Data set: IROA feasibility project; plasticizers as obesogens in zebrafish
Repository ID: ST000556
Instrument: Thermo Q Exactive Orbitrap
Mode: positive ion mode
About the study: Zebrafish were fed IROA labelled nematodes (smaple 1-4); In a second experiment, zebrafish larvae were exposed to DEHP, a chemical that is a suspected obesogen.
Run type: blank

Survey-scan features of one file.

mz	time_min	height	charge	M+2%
126.103	16.47	1.7e4	-	-
447.342	16.47	1.6e4	-	-
483.290	16.48	2.1e4	-	-
161.059	16.48	1.8e4	-	-
90.976	16.48	1.3e5	-	-
84.058	16.48	5.0e4	-	-
98.071	16.49	2.3e4	-	-
179.070	16.49	6.0e4	1	-
291.195	16.50	2.9e4	-	-
342.298	16.52	5.8e4	-	-
111.522	16.53	3.1e4	-	-
434.000	16.53	4.3e4	1	-
83.041	16.53	2.8e4	-	-
702.215	16.53	1.9e4	1	-
367.336	16.54	2.5e4	-	-
71.085	16.54	1.8e4	-	-
83.081	16.54	3.4e4	-	-
499.287	16.54	1.9e4	-	-
81.520	16.56	2.9e4	-	-
433.983	16.56	3.8e4	-	-
83.040	16.57	3.4e4	-	-
126.103	16.57	1.6e4	-	-
90.526	16.57	8.1e4	-	-
113.071	16.58	2.4e4	-	-
438.233	16.58	1.6e4	-	-
111.522	16.58	3.0e4	-	-
81.520	16.59	3.3e4	-	-
102.535	16.60	1.9e4	-	-
83.081	16.62	3.0e4	-	-
217.105	16.62	1.8e4	-	-
803.544	16.63	3.6e4	-	-
998.292	16.63	2.6e4	-	-
90.507	16.63	2.6e4	-	-
632.564	16.63	2.2e4	1	-
126.103	16.63	2.0e4	-	-
436.340	16.63	1.2e5	1	-
71.086	16.63	6.7e4	-	-
422.326	16.63	6.7e4	-	-
84.058	16.63	5.3e4	-	-
113.132	16.63	5.1e4	-	-
83.041	16.63	3.8e4	-	-
261.148	16.63	2.0e4	-	-
71.083	16.63	1.7e4	-	-
121.028	16.64	2.3e4	-	-
156.600	16.64	1.9e4	-	-
477.306	16.64	1.7e4	-	-
85.076	16.65	1.1e5	-	-
167.033	16.65	9.5e4	-	-
429.240	16.65	7.2e4	1	-
190.050	16.65	4.8e4	-	-
449.337	16.65	3.4e4	-	-
423.330	16.65	2.1e4	-	-
102.535	16.65	2.5e4	-	-
111.522	16.65	2.4e4	-	-
804.549	16.65	1.9e4	-	-
335.221	16.66	2.9e4	-	-
81.520	16.68	3.5e4	-	-
337.273	16.68	2.1e4	-	-
402.357	16.69	4.6e4	1	-
132.531	16.69	2.3e4	-	-
224.063	16.69	2.8e4	-	-
998.295	16.69	2.3e4	-	-
445.120	16.70	9.4e4	-	-
446.120	16.70	4.9e4	-	-
593.159	16.70	3.9e4	-	-
447.117	16.70	2.9e4	1	-
291.195	16.70	2.7e4	-	-
102.535	16.70	2.7e4	-	-
594.155	16.70	2.3e4	-	-
656.225	16.70	2.2e4	1	43
649.123	16.70	2.1e4	1	-
595.160	16.70	1.8e4	-	-
81.520	16.70	3.5e4	-	-
179.070	16.70	2.8e4	-	-
642.211	16.70	2.7e4	1	49
355.068	16.70	2.1e4	-	-
84.058	16.71	4.7e4	-	-
297.080	16.71	1.9e4	-	-
94.045	16.74	2.6e4	-	-
83.081	16.74	2.6e4	-	-
101.099	16.74	2.0e4	-	-
102.535	16.74	2.4e4	-	-
419.314	16.74	2.1e4	-	-
83.041	16.75	3.2e4	-	-
565.423	16.75	2.4e4	-	-
255.231	16.75	2.2e4	-	-
635.501	16.76	1.9e4	-	-
393.431	16.77	5.7e4	-	-
722.577	16.77	4.5e4	-	-
395.439	16.77	4.1e4	-	-
702.209	16.77	2.0e4	-	-
389.418	16.77	1.9e4	-	-
392.429	16.77	4.9e4	-	-
81.520	16.80	4.6e4	-	-
117.102	16.80	2.4e4	-	-
102.535	16.80	3.6e4	-	-
431.319	16.80	2.4e4	-	-
759.220	16.80	1.9e4	-	-
89.506	16.81	2.9e4	-	-
102.091	16.81	2.6e4	-	-
433.990	16.81	1.7e4	-	-
776.228	16.82	4.3e4	-	-
81.520	16.82	4.1e4	-	-
335.221	16.82	2.7e4	-	-
145.985	16.82	2.6e4	-	-
998.294	16.83	3.3e4	-	-
226.179	16.83	2.6e4	-	-
481.331	16.83	2.0e4	-	-
394.434	16.83	5.7e4	-	-
444.381	16.83	4.1e4	-	-
166.116	16.83	2.4e4	-	-
167.118	16.84	2.0e4	-	-
396.441	16.84	2.0e4	-	-
103.061	16.84	1.6e4	-	-
179.063	16.84	1.8e4	-	-
391.424	16.85	3.8e4	-	-
101.045	16.86	3.0e4	-	-
89.506	16.86	2.7e4	-	-
294.938	16.86	1.9e4	-	-
94.065	16.86	9.2e4	-	-
437.193	16.86	1.8e4	-	-
476.378	16.86	1.7e4	-	-
107.967	16.86	9.0e4	-	-
167.100	16.86	7.9e4	-	-
207.123	16.86	3.4e4	-	-
110.522	16.86	3.1e4	-	-
390.420	16.86	2.9e4	-	-
998.281	16.86	2.9e4	-	-
122.924	16.86	2.0e4	-	-
295.226	16.86	2.0e4	-	-
123.055	16.86	1.6e4	-	-
432.238	16.86	1.6e4	-	-
104.107	16.87	8.4e4	-	-
141.102	16.87	4.8e4	-	-
199.180	16.87	2.8e4	-	-
103.955	16.87	2.4e4	-	-
109.124	16.87	2.9e4	-	-
122.547	16.88	1.1e5	-	-
72.081	16.88	7.4e4	-	-
289.177	16.88	4.6e4	-	-
81.520	16.88	4.3e4	-	-
102.535	16.88	3.3e4	-	-
165.925	16.88	3.0e4	-	-
150.127	16.88	2.8e4	-	-
141.071	16.88	2.6e4	-	-
144.085	16.88	2.5e4	-	-
172.152	16.89	3.7e4	-	-
116.107	16.89	1.6e4	-	-
144.113	16.91	2.6e4	-	-
158.096	16.91	2.3e4	-	-
342.867	16.91	1.8e4	-	-
760.221	16.91	1.7e4	-	-
81.045	16.92	9.4e4	-	-
746.603	16.92	2.8e4	-	-
132.003	16.92	1.6e4	-	-
198.861	16.92	4.0e4	-	-
208.890	16.92	3.0e4	-	-
101.097	16.93	2.9e4	-	-
195.122	16.93	1.9e4	-	-
74.096	16.93	1.0e5	-	-
71.060	16.93	6.8e4	-	-
702.214	16.93	2.9e4	1	51
109.022	16.93	2.2e4	-	-
705.582	16.94	3.4e4	1	-
120.081	16.94	1.7e4	-	-
111.066	16.94	1.0e5	-	-
89.507	16.94	3.2e4	-	-
123.092	16.94	1.2e5	-	-
226.951	16.94	1.2e5	-	-
206.140	16.94	5.9e4	-	-
700.591	16.94	5.5e4	1	-
167.012	16.94	4.4e4	-	-
393.199	16.94	2.3e4	-	-
415.211	16.94	2.3e4	-	-
135.091	16.94	2.0e4	-	-
284.909	16.94	1.7e4	-	-
216.922	16.95	1.3e5	-	-
230.140	16.95	8.7e4	-	-
100.076	16.95	3.7e4	-	-
758.219	16.95	2.4e4	-	-
598.520	16.95	1.9e4	-	-
704.206	16.95	1.7e4	1	-
225.135	16.95	4.7e4	-	-
130.061	16.95	4.4e4	-	-
102.535	16.95	4.0e4	-	-
223.884	16.95	2.3e4	-	-
354.284	16.95	1.7e4	-	-
177.113	16.96	6.4e4	-	-
998.286	16.96	2.8e4	-	-
115.573	16.96	2.4e4	-	-
147.091	16.96	2.5e4	-	-
399.248	16.96	2.0e4	-	-
83.056	16.96	2.0e4	-	-
108.081	16.97	7.6e4	-	-
137.107	16.97	3.0e4	-	-
136.112	16.97	1.6e4	-	-
133.076	16.97	5.2e4	-	-
122.096	16.97	4.0e4	-	-
160.087	16.97	3.0e4	-	-
288.193	16.97	1.6e4	-	-
